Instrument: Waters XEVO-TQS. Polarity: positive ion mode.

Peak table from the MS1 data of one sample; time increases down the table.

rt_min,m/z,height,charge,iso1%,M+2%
5.22,195.548,4.3e6,-,-,-
5.22,128.947,4.1e6,-,-,-
5.22,149.760,3.8e6,-,-,-
5.22,171.533,3.6e6,-,-,-
5.22,138.745,3.0e6,-,-,-
5.25,261.120,5.2e6,-,-,-
5.28,140.154,6.8e6,-,-,-
5.28,139.706,5.4e6,-,-,-
5.28,139.770,5.1e6,-,-,-
5.28,265.923,3.4e6,-,-,-
5.28,128.883,3.2e6,-,-,-
5.28,236.915,2.5e6,-,-,-
5.32,442.198,8.2e6,-,-,-
5.32,140.026,6.9e6,-,-,-
5.32,238.068,6.6e6,-,-,-
5.32,139.642,5.4e6,-,-,-
5.32,140.090,5.3e6,-,-,-
5.32,139.962,5.2e6,-,-,-
5.32,139.834,4.8e6,-,-,-
5.32,140.346,4.2e6,-,-,-
5.32,250.939,4.1e6,-,-,-
5.32,139.577,4.0e6,-,-,-
5.35,270.149,8.9e6,-,-,-
5.35,269.509,8.7e6,-,-,-
5.35,270.341,6.6e6,-,-,-
5.35,139.898,5.8e6,-,-,-
5.35,452.827,3.8e6,-,-,-
5.35,140.282,3.6e6,-,-,-
5.39,268.036,3.3e7,-,-,-
5.39,268.228,3.2e7,-,-,-
5.39,267.908,3.2e7,-,-,-
5.39,268.100,3.2e7,-,-,-
5.39,268.292,3.1e7,-,-,-
5.39,268.356,3.1e7,-,-,-
5.39,268.164,2.9e7,-,-,-
5.39,268.420,2.8e7,-,-,-
5.39,267.972,2.7e7,-,-,-
5.39,267.844,2.5e7,-,-,-
5.39,268.484,2.5e7,-,-,-
5.39,267.780,2.4e7,-,-,-
5.39,268.548,2.2e7,-,-,-
5.39,267.716,2.0e7,-,-,-
5.39,268.612,1.4e7,-,-,-
5.39,268.676,1.2e7,-,-,-
5.39,267.652,1.1e7,-,-,-
5.39,269.701,1.1e7,-,-,-
5.39,208.996,9.7e6,-,-,-
5.39,209.252,9.5e6,-,-,-
5.39,209.060,9.2e6,-,-,-
5.39,269.445,8.9e6,-,-,-
5.39,209.188,8.5e6,-,-,-
5.39,208.932,8.3e6,-,-,-
5.39,269.573,8.0e6,-,-,-
5.39,268.741,7.5e6,-,-,-
5.39,269.189,7.2e6,-,-,-
5.39,209.444,6.6e6,-,-,-
5.39,269.381,6.6e6,-,-,-
5.39,268.933,5.7e6,-,-,-
5.39,208.739,5.3e6,-,-,-
5.39,237.492,4.1e6,-,-,-
5.42,270.213,1.1e7,-,-,-
5.42,267.588,8.8e6,-,-,-
5.42,209.380,8.8e6,-,-,-
5.42,209.636,5.7e6,-,-,-
5.42,180.115,4.6e6,-,-,-
5.42,183.701,3.1e6,-,-,-
5.45,55.809,1.7e7,-,-,-
5.45,144.252,1.3e7,-,-,-
5.45,179.474,1.3e7,-,-,-
5.45,56.321,1.3e7,-,-,-
5.45,173.519,1.1e7,-,-,-
5.45,173.198,8.6e6,-,-,-
5.45,227.182,8.5e6,-,-,-
5.45,144.124,7.1e6,-,-,-
5.45,164.105,6.7e6,-,-,-
5.45,128.306,6.1e6,-,-,-
5.45,142.972,5.7e6,-,-,-
5.45,184.149,5.3e6,-,-,-
5.45,142.908,5.1e6,-,-,-
5.45,164.361,4.8e6,-,-,-
5.45,143.292,4.8e6,-,-,-
5.45,142.844,4.6e6,-,-,-
5.45,111.271,4.5e6,-,-,-
5.45,184.405,4.4e6,-,-,-
5.45,237.940,4.4e6,-,-,-
5.45,251.131,4.3e6,-,-,-
5.45,189.080,3.9e6,-,-,-
5.45,279.562,3.9e6,-,-,-
5.45,189.208,3.4e6,-,-,-
5.49,59.011,5.5e7,-,-,-
5.49,58.883,5.5e7,-,-,-
5.49,59.267,4.7e7,-,-,-
5.49,58.627,3.9e7,-,-,-
5.49,59.844,2.1e7,-,-,-
5.49,59.779,1.9e7,-,-,-
5.49,60.292,1.8e7,-,-,-
5.49,59.715,1.8e7,-,-,-
5.49,59.587,1.7e7,-,-,-
5.49,60.228,1.7e7,-,-,-
5.49,55.937,1.6e7,-,-,-
5.49,56.001,1.6e7,-,-,-
5.49,55.745,1.4e7,-,-,-
5.49,59.459,1.4e7,-,-,-
5.49,60.356,1.3e7,-,-,-
5.49,58.434,1.2e7,-,-,-
5.49,184.085,7.5e6,-,-,-
5.49,183.893,7.3e6,-,-,-
5.49,162.440,7.3e6,-,-,-
5.49,227.566,6.4e6,-,-,-
5.49,56.385,6.3e6,-,-,-
5.49,184.213,6.0e6,-,-,-
5.49,163.785,5.9e6,-,-,-
5.49,453.595,5.6e6,-,-,-
5.49,74.190,5.6e6,-,-,-
5.49,143.100,5.2e6,-,-,-
5.49,184.533,5.2e6,-,-,-
5.49,184.021,5.2e6,-,-,-
5.49,162.504,5.1e6,-,-,-
5.49,183.765,5.1e6,-,-,-
5.49,184.341,4.8e6,-,-,-
5.49,143.420,4.7e6,-,-,-
5.49,142.780,4.5e6,-,-,-
5.49,139.065,4.4e6,-,-,-
5.49,143.996,4.3e6,-,-,-
5.49,142.715,4.3e6,-,-,-
5.49,129.075,3.9e6,-,-,-
5.49,150.208,3.7e6,-,-,-
5.49,179.986,3.7e6,-,-,-
5.49,265.539,3.1e6,-,-,-
5.52,145.469,6.0e7,-,-,-
5.52,60.036,2.2e7,-,-,-
5.52,147.519,1.7e7,-,-,-
5.52,55.873,1.5e7,-,-,-
5.52,59.523,1.1e7,-,-,-
5.52,144.188,9.8e6,-,-,-
5.52,236.403,7.8e6,-,-,-
5.52,226.990,7.8e6,-,-,-
5.52,83.092,7.6e6,-,-,-
5.52,82.836,7.4e6,-,-,-
5.52,143.228,6.0e6,-,-,-
5.52,128.498,5.8e6,-,-,-
5.52,183.957,5.6e6,-,-,-
5.52,221.931,5.2e6,-,-,-
5.52,83.412,4.6e6,-,-,-
5.52,221.995,4.6e6,-,-,-
5.52,149.888,4.1e6,-,-,-
5.52,150.144,3.6e6,-,-,-
5.56,58.947,5.5e7,-,-,-
5.56,59.203,5.0e7,-,-,-
5.56,58.755,5.0e7,-,-,-
5.56,59.331,4.2e7,-,-,-
5.56,59.395,3.3e7,-,-,-
5.56,145.533,3.2e7,-,-,-
5.56,147.454,3.1e7,-,-,-
5.56,58.563,3.0e7,-,-,-
5.56,144.316,2.1e7,-,-,-
5.56,60.100,2.0e7,-,-,-
5.56,59.972,2.0e7,-,-,-
5.56,56.065,1.8e7,-,-,-
5.56,146.302,1.8e7,-,-,-
5.56,56.129,1.7e7,-,-,-
5.56,56.193,1.5e7,-,-,-
5.56,145.982,1.4e7,-,-,-
5.56,56.257,1.4e7,-,-,-
5.56,55.681,1.3e7,-,-,-
5.56,55.616,1.1e7,-,-,-
5.56,236.339,1.0e7,-,-,-
5.56,285.261,7.7e6,-,-,-
5.56,83.220,7.4e6,-,-,-
5.56,234.418,7.2e6,-,-,-
5.56,285.069,6.6e6,-,-,-
5.56,83.348,6.3e6,-,-,-
5.56,285.197,5.8e6,-,-,-
5.56,144.060,5.8e6,-,-,-
5.56,74.062,5.7e6,-,-,-
5.56,234.482,5.6e6,-,-,-
5.56,74.126,5.5e6,-,-,-
5.56,148.287,5.1e6,-,-,-
5.56,222.251,4.8e6,-,-,-
5.56,143.036,4.8e6,-,-,-
5.56,222.059,4.6e6,-,-,-
5.56,73.869,4.4e6,-,-,-
5.59,217.256,4.5e7,-,-,-
5.59,217.192,4.5e7,-,-,-
5.59,217.384,4.4e7,-,-,-
5.59,217.320,4.3e7,-,-,-
5.59,217.000,4.3e7,-,-,-
5.59,217.128,4.1e7,-,-,-
5.59,216.936,4.1e7,-,-,-
5.59,217.064,4.0e7,-,-,-
5.59,217.448,4.0e7,-,-,-
5.59,216.872,3.6e7,-,-,-
5.59,217.512,3.4e7,-,-,-
5.59,216.808,3.1e7,-,-,-
5.59,217.576,2.7e7,-,-,-
5.59,216.744,2.7e7,-,-,-
5.59,216.680,2.2e7,-,-,-
5.59,217.640,2.0e7,-,-,-
5.59,222.956,1.0e7,-,-,-
5.59,223.020,9.2e6,-,-,-
5.59,223.212,8.7e6,-,-,-
5.59,222.891,8.3e6,-,-,-
5.59,223.276,8.0e6,-,-,-
5.59,223.148,7.8e6,-,-,-
5.59,226.798,7.1e6,-,-,-
5.59,227.502,6.8e6,-,-,-
5.59,223.340,6.5e6,-,-,-
5.59,73.998,6.4e6,-,-,-
5.59,223.404,5.3e6,-,-,-
5.62,228.078,2.4e7,-,-,-
5.62,228.206,2.0e7,-,-,-
5.62,228.014,2.0e7,-,-,-
5.62,228.463,1.9e7,-,-,-
5.62,227.822,1.9e7,-,-,-
5.62,227.758,1.6e7,-,-,-
5.62,228.335,1.4e7,-,-,-
5.62,227.694,1.3e7,-,-,-
5.62,227.630,7.4e6,-,-,-
5.62,223.084,6.2e6,-,-,-
5.62,266.179,5.1e6,-,-,-
5.62,265.987,4.4e6,-,-,-
5.66,226.926,6.9e6,-,-,-
5.66,172.686,5.0e6,-,-,-
5.69,351.918,1.0e7,-,-,-
5.69,453.275,7.0e6,-,-,-
5.73,276.745,1.2e8,-,-,-
5.73,220.650,9.3e7,-,-,-
5.73,276.681,7.0e7,-,-,-
5.73,321.952,3.2e7,-,-,-
5.73,322.144,2.8e7,-,-,-
5.73,278.410,2.7e7,-,-,-
5.73,322.336,2.6e7,-,-,-
5.73,241.398,2.0e7,-,-,-
5.73,279.242,8.1e6,-,-,-
5.73,351.662,7.5e6,-,-,-
5.76,220.586,1.2e8,-,-,-
5.76,277.577,1.2e8,-,-,-
5.76,277.641,7.9e7,-,-,-
5.76,277.705,6.2e7,-,-,-
5.76,218.537,4.8e7,-,-,-
5.76,278.089,2.9e7,-,-,-
5.76,278.346,2.9e7,-,-,-
5.76,278.153,2.9e7,-,-,-
5.76,278.474,2.5e7,-,-,-
5.76,278.538,2.3e7,-,-,-
5.76,278.602,2.1e7,-,-,-
5.76,218.473,1.9e7,-,-,-
5.76,322.464,1.9e7,-,-,-
5.76,278.666,1.3e7,-,-,-
5.76,278.730,1.1e7,-,-,-
5.76,279.370,7.7e6,-,-,-
5.76,278.858,7.5e6,-,-,-
5.76,279.050,7.3e6,-,-,-
5.76,278.794,7.2e6,-,-,-
5.76,279.306,7.2e6,-,-,-
5.79,218.409,1.2e7,-,-,-
5.79,227.118,9.4e6,-,-,-
5.79,218.345,9.3e6,-,-,-
5.79,227.246,8.4e6,-,-,-
5.79,226.670,4.5e6,-,-,-
5.83,58.883,5.9e7,-,-,-
5.83,58.755,5.4e7,-,-,-
5.83,59.331,4.6e7,-,-,-
5.83,329.315,3.5e7,-,-,-
5.83,58.563,3.1e7,-,-,-
5.83,59.908,1.9e7,-,-,-
5.83,329.827,1.8e7,-,-,-
5.83,55.937,1.7e7,-,-,-
5.83,55.873,1.6e7,-,-,-
5.83,59.651,1.6e7,-,-,-
5.83,60.292,1.6e7,-,-,-
5.83,55.681,1.3e7,-,-,-
5.83,56.321,1.2e7,-,-,-
5.83,161.799,1.1e7,-,-,-
5.83,164.041,7.1e6,-,-,-
5.83,351.790,6.9e6,-,-,-
5.83,352.302,6.6e6,-,-,-
5.83,278.922,6.1e6,-,-,-
5.83,163.785,5.8e6,-,-,-
5.83,73.934,5.0e6,-,-,-
5.83,58.242,4.7e6,-,-,-
5.83,164.297,4.4e6,-,-,-
5.86,146.622,9.1e7,-,-,-
5.86,58.947,5.7e7,-,-,-
5.86,58.819,5.7e7,-,-,-
5.86,59.075,5.6e7,-,-,-
5.86,59.267,4.7e7,-,-,-
5.86,58.691,4.2e7,-,-,-
5.86,58.627,4.1e7,-,-,-
5.86,60.100,1.8e7,-,-,-
5.86,59.779,1.8e7,-,-,-
5.86,59.715,1.8e7,-,-,-
5.86,60.164,1.6e7,-,-,-
5.86,147.519,1.5e7,-,-,-
5.86,55.745,1.5e7,-,-,-
5.86,59.459,1.4e7,-,-,-
5.86,59.523,1.2e7,-,-,-
5.86,58.434,1.2e7,-,-,-
5.86,227.054,7.6e6,-,-,-
5.86,163.849,7.0e6,-,-,-
5.86,148.095,6.9e6,-,-,-
5.86,184.277,6.5e6,-,-,-
5.86,60.420,6.0e6,-,-,-
5.86,279.434,5.7e6,-,-,-
5.86,351.598,5.7e6,-,-,-
5.86,73.805,5.6e6,-,-,-
5.86,148.287,5.5e6,-,-,-
5.86,183.893,5.0e6,-,-,-
5.86,179.538,5.0e6,-,-,-
5.86,142.844,4.2e6,-,-,-
5.90,147.134,9.8e7,-,-,-
5.90,145.469,6.0e7,-,-,-
5.90,59.203,5.4e7,-,-,-
5.90,144.381,4.3e7,-,-,-
5.90,59.395,3.2e7,-,-,-
5.90,58.499,2.1e7,-,-,-
5.90,146.302,2.0e7,-,-,-
5.90,60.036,1.9e7,-,-,-
5.90,60.228,1.8e7,-,-,-
5.90,59.844,1.8e7,-,-,-
5.90,144.252,1.8e7,-,-,-
5.90,56.065,1.7e7,-,-,-
5.90,59.587,1.6e7,-,-,-
5.90,145.789,1.5e7,-,-,-
5.90,56.257,1.4e7,-,-,-
5.90,144.188,1.1e7,-,-,-
5.90,83.092,1.1e7,-,-,-
5.90,83.028,1.1e7,-,-,-
5.90,82.900,1.1e7,-,-,-
5.90,83.220,1.0e7,-,-,-
5.90,83.284,1.0e7,-,-,-
5.90,144.124,1.0e7,-,-,-
5.90,82.964,1.0e7,-,-,-
5.90,82.772,9.5e6,-,-,-
5.90,83.348,9.1e6,-,-,-
5.90,82.708,7.9e6,-,-,-
5.90,55.488,6.7e6,-,-,-
5.90,147.967,6.6e6,-,-,-
5.90,144.060,6.4e6,-,-,-
5.90,73.869,5.8e6,-,-,-
5.90,74.190,5.2e6,-,-,-
5.93,59.011,5.8e7,-,-,-
5.93,59.139,5.6e7,-,-,-
5.93,147.454,3.1e7,-,-,-
5.93,144.316,2.2e7,-,-,-
5.93,55.809,1.8e7,-,-,-
5.93,146.238,1.6e7,-,-,-
5.93,56.129,1.5e7,-,-,-
5.93,55.616,1.2e7,-,-,-
5.93,83.156,1.1e7,-,-,-
5.93,227.374,9.0e6,-,-,-
5.93,147.647,7.2e6,-,-,-
5.93,236.467,6.8e6,-,-,-
5.93,147.711,6.8e6,-,-,-
5.93,74.062,6.3e6,-,-,-
5.93,73.998,5.8e6,-,-,-
5.93,163.657,4.7e6,-,-,-
5.93,279.498,4.7e6,-,-,-
5.93,237.812,4.7e6,-,-,-
5.93,238.004,3.5e6,-,-,-
5.96,327.010,1.0e8,-,-,-
5.96,326.946,9.8e7,-,-,-
5.96,328.995,9.3e7,-,-,-
5.96,327.138,9.3e7,-,-,-
5.96,329.123,9.2e7,-,-,-
5.96,328.867,9.1e7,-,-,-
5.96,327.074,9.1e7,-,-,-
5.96,328.803,8.7e7,-,-,-
5.96,328.931,8.6e7,-,-,-
5.96,329.059,8.3e7,-,-,-
5.96,327.202,8.1e7,-,-,-
5.96,329.187,8.0e7,-,-,-
5.96,328.739,7.9e7,-,-,-
5.96,328.675,7.8e7,-,-,-
5.96,329.251,7.7e7,-,-,-
5.96,329.315,7.4e7,-,-,-
5.96,329.379,7.2e7,-,-,-
5.96,329.443,7.2e7,-,-,-
5.96,327.330,7.2e7,-,-,-
5.96,328.611,7.1e7,-,-,-
5.96,327.522,5.7e7,-,-,-
5.96,329.507,5.1e7,-,-,-
5.96,329.571,4.1e7,-,-,-
5.96,329.635,3.1e7,-,-,-
5.96,330.724,2.8e7,-,-,-
5.96,330.532,2.4e7,-,-,-
5.96,140.282,2.3e7,-,-,-
5.96,139.642,1.8e7,-,-,-
5.96,330.468,1.7e7,-,-,-
5.96,329.956,1.3e7,-,-,-
5.96,330.340,1.2e7,-,-,-
5.96,330.148,1.0e7,-,-,-
5.96,330.276,9.4e6,-,-,-
5.96,330.084,8.7e6,-,-,-
5.96,351.534,6.7e6,-,-,-
5.96,269.637,6.1e6,-,-,-
5.96,269.509,4.8e6,-,-,-
6.00,150.208,4.8e6,-,-,-
6.07,270.277,4.4e6,-,-,-
6.10,284.941,9.2e6,-,-,-
